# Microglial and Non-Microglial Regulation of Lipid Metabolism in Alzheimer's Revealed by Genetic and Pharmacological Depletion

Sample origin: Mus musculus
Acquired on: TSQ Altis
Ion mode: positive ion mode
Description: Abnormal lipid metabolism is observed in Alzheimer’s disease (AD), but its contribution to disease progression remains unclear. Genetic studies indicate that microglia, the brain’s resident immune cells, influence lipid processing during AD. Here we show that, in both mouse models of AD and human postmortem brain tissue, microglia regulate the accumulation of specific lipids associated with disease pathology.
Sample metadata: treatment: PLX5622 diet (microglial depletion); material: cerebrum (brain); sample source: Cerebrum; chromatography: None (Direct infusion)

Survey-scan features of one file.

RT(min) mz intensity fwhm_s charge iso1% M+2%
0.07 689.0 9.0e4 14 - - -
0.09 532.1 2.2e5 5 - - -
0.10 540.8 3.7e5 4 - - -
0.10 487.5 1.2e5 4 - - -
0.11 615.2 7.6e5 5 - - -
0.11 706.8 7.9e4 4 - - -
0.12 635.9 1.8e5 4 - - -
0.12 722.5 1.4e5 16 - - -
0.14 668.8 1.8e5 6 - - -
0.15 574.5 6.1e5 14 - - -
0.15 506.8 3.6e5 10 - - -
0.15 662.0 2.0e5 13 - - -
0.15 603.0 2.0e5 6 - - -
0.15 641.0 1.6e5 9 - - -
0.15 717.2 1.4e5 13 - - -
0.15 716.1 9.1e4 7 - - -
0.15 751.2 7.2e4 5 - - -
0.16 668.4 2.3e5 15 - - -
0.17 642.8 1.4e5 13 - - -
0.19 540.4 3.1e5 11 - - -
0.19 662.6 2.5e5 9 - - -
0.19 502.0 1.3e5 9 - - -
0.21 584.1 1.9e6 4 - - -
0.21 577.4 1.8e6 7 - - -
0.21 633.5 3.5e5 12 - - -
0.21 598.2 2.6e5 7 - - -
0.21 588.4 1.5e5 7 - - -
0.21 546.7 1.5e5 10 - - -
0.21 739.6 7.8e4 8 - - -
0.22 534.8 8.4e5 4 - - -
0.22 494.6 3.4e5 8 - - -
0.22 639.5 2.0e5 7 - - -
0.22 799.7 4.9e4 9 - - -
0.23 614.9 8.0e5 5 - - -
0.23 604.2 3.6e5 8 - - -
0.23 823.8 8.0e4 5 - - -
0.26 521.3 4.2e5 4 - - -
0.26 656.9 3.4e5 5 - - -
0.26 603.1 2.9e5 3 - - -
0.26 513.2 2.5e5 3 - - -
0.27 517.4 9.5e5 6 - - -
